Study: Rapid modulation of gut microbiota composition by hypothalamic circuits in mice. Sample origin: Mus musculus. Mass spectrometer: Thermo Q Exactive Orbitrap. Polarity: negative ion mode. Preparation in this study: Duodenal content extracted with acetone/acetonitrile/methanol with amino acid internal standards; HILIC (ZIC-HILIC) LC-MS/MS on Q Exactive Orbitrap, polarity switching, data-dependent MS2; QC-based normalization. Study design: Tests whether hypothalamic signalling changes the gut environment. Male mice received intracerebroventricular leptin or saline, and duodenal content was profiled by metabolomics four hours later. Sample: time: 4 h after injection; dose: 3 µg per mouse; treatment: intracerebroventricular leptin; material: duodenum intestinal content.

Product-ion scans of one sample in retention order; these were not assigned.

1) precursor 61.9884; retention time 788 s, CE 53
61.9884; 100

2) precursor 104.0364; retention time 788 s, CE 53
74.0249; 100 | 72.0093; 55 | 104.0365; 49 | 82.4130; 7 | 50.1988; 7 | 62.7801; 7 | 67.6685; 7 | 52.4021; 6

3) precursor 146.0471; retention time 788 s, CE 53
146.0474; 100 | 102.0575; 98 | 128.0374; 91 | 125.1396; 90 | 69.9944; 62

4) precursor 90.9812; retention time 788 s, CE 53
61.2190; 100 | 52.9490; 85 | 56.4910; 85

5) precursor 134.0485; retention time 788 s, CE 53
134.0484; 100 | 107.0377; 49 | 116.0086; 49 | 72.0176; 27 | 52.0804; 15

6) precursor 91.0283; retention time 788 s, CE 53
76.3511; 100 | 62.6174; 81 | 51.9337; 76 | 52.3386; 66

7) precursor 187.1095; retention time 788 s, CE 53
91.9896; 100 | 145.6654; 70 | 62.4130; 66

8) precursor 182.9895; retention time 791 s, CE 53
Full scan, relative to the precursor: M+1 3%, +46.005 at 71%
68.9958; 100 | 112.9871; 24

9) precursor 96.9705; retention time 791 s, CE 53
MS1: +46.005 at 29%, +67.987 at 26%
78.9594; 100 | 96.9705; 8

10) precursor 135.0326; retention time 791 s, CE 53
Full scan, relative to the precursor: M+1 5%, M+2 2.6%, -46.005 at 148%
92.0262; 100 | 135.0325; 89 | 65.0147; 40 | 89.0252; 15 | 66.0099; 11 | 91.9920; 6 | 63.0544; 6

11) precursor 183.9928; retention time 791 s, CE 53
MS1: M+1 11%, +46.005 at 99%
68.9959; 100 | 69.9995; 41 | 91.9908; 36 | 143.0086; 17 | 62.9251; 13 | 80.0639; 13

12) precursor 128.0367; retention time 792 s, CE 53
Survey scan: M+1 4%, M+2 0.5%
84.9436; 100 | 91.9907; 47 | 92.2110; 41 | 68.6282; 37 | 60.0578; 36

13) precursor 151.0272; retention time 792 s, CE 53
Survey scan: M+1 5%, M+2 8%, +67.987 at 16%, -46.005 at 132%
151.0287; 100 | 110.4489; 80 | 140.6322; 79 | 75.5809; 76 | 107.7086; 73 | 59.3493; 68 | 66.9212; 62

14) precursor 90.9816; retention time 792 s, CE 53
84.5177; 100 | 64.2716; 94 | 69.6423; 86 | 61.9051; 86 | 51.4313; 78

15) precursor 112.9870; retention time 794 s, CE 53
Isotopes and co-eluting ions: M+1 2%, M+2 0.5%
68.9958; 100 | 112.9873; 5 | 91.9925; 4

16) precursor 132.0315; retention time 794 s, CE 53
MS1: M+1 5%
91.9932; 100 | 88.0411; 92 | 91.9880; 74 | 89.9861; 52 | 59.9831; 50

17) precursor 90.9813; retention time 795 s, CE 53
79.6839; 100 | 59.1668; 99 | 55.1335; 98 | 62.6511; 94 | 68.4231; 93 | 57.4454; 90 | 73.2633; 87 | 66.3828; 87

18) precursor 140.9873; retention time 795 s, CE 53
91.9917; 100 | 127.5091; 81 | 93.4968; 72 | 79.5098; 68 | 81.2779; 68 | 63.9863; 63 | 56.3113; 61 | 54.1302; 60 | 58.8027; 60 | 56.0787; 59

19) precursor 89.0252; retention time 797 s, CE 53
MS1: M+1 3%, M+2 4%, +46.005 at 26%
89.0251; 100 | 71.0141; 3 | 81.8825; 2 | 73.0864; 2

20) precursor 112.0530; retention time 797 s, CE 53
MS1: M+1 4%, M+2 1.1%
112.0531; 100 | 86.7084; 2 | 66.1932; 2 | 58.4910; 2 | 80.4916; 2 | 60.9019; 2 | 72.5605; 2 | 52.5268; 2

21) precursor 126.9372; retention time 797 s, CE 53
82.9465; 100 | 91.9923; 25 | 62.6278; 21 | 89.5325; 20 | 84.9765; 18 | 79.8300; 18 | 59.4583; 17 | 51.4058; 16

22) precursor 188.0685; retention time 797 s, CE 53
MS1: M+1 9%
74.0252; 100 | 91.9907; 88 | 98.0264; 68 | 99.9805; 59 | 69.0170; 55

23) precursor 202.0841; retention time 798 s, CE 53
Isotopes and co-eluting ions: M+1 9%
195.1022; 100 | 81.7012; 96 | 191.3325; 93 | 112.5951; 91 | 80.0411; 91 | 135.0161; 91 | 129.1819; 89 | 146.3725; 81

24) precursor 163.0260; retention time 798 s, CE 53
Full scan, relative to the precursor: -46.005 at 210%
91.9924; 100 | 58.1795; 64 | 100.4649; 64 | 59.1668; 63 | 90.6725; 59 | 75.7038; 54 | 73.0395; 52

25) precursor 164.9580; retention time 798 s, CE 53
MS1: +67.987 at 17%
78.9594; 100 | 91.9897; 27 | 96.9707; 22 | 91.9945; 14 | 80.9235; 11 | 57.9470; 10

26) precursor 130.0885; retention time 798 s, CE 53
61.9884; 100 | 88.0415; 50 | 128.3985; 33 | 57.1077; 26

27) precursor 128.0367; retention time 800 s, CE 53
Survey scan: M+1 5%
128.0368; 100 | 84.2715; 6 | 95.6208; 5 | 67.2203; 5 | 85.4259; 5 | 58.5224; 5 | 66.4579; 4 | 64.1261; 4

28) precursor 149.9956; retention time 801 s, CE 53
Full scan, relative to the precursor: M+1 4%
91.9898; 100 | 149.9968; 71 | 66.9509; 47 | 52.9797; 44

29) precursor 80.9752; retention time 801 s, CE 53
62.5201; 100 | 54.6179; 100 | 66.9696; 97 | 66.3587; 95

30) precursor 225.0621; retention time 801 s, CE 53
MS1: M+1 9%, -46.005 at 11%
91.9913; 100 | 82.3895; 44 | 138.4626; 42 | 140.6639; 37 | 178.2364; 35 | 67.1690; 35 | 88.7240; 34 | 86.7147; 33 | 112.3621; 33 | 85.3396; 31 | 52.7683; 30 | 53.9810; 30

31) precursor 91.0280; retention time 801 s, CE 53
62.0857; 100 | 52.1512; 99

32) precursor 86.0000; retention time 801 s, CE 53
86.0004; 100 | 77.2739; 25 | 80.7679; 23 | 58.8644; 19 | 54.4053; 19

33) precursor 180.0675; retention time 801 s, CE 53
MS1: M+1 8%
91.9924; 100 | 159.8619; 83 | 101.8969; 81 | 110.8933; 81

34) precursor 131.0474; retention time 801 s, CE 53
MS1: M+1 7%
91.9909; 100 | 89.3080; 79 | 78.9710; 77 | 73.2340; 75 | 55.4060; 67 | 58.0565; 62

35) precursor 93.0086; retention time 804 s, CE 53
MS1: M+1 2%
90.1553; 100 | 93.0107; 94 | 65.0144; 94 | 59.1188; 70

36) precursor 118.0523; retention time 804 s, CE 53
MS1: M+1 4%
74.0251; 100 | 72.0094; 43 | 118.0525; 32 | 91.9921; 22 | 64.0167; 9

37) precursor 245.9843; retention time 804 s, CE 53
61.9883; 100 | 62.8195; 6 | 89.9381; 6 | 187.6373; 6 | 179.6167; 5 | 120.6539; 5 | 86.1244; 5 | 135.9845; 5 | 54.1515; 4 | 51.7547; 4

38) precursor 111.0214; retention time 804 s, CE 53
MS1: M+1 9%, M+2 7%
78.9596; 100 | 111.0215; 97 | 51.0802; 36 | 63.2108; 33 | 63.4169; 33

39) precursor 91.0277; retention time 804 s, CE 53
75.2478; 100 | 76.7914; 99 | 51.6654; 95 | 54.0639; 92 | 52.9846; 92 | 84.8451; 90 | 67.0944; 89 | 60.2024; 82

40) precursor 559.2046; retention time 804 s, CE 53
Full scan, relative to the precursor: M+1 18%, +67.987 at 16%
78.9594; 100 | 242.0814; 12 | 91.9908; 10 | 168.0450; 9 | 161.9332; 4 | 106.1336; 3

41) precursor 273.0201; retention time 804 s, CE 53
68.9959; 100 | 259.8437; 19 | 89.0251; 18 | 91.9916; 14

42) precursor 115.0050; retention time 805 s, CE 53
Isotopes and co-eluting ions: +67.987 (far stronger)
91.9885; 100 | 78.7496; 75 | 82.8411; 72 | 61.0804; 64 | 54.3243; 62

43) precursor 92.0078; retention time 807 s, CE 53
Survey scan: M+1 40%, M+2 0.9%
80.5337; 100 | 60.2477; 99 | 90.3797; 93 | 56.0281; 75 | 56.6860; 69

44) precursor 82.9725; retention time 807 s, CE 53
72.0421; 100 | 63.5090; 98 | 59.9381; 96 | 58.3970; 92 | 61.6141; 85

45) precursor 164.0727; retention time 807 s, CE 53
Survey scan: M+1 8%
91.9921; 100 | 125.2103; 62 | 90.2159; 59 | 56.4677; 51

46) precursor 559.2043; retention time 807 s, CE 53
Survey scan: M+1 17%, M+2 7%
78.9594; 100 | 173.0875; 8 | 65.3512; 7 | 336.0242; 7 | 109.7043; 7 | 318.5312; 7 | 50.8573; 6

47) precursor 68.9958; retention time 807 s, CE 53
62.5741; 100 | 63.1833; 97 | 63.9113; 96 | 52.8651; 89

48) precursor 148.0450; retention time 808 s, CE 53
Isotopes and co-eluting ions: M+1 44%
91.9892; 100 | 91.9937; 76 | 112.0362; 51 | 71.9029; 44

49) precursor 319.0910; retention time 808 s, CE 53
61.9884; 100 | 91.9920; 33 | 163.0648; 11 | 288.0591; 11 | 70.0872; 9

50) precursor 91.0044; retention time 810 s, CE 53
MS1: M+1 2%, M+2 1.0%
53.7874; 100 | 54.8584; 94

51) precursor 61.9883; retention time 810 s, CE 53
61.9883; 100
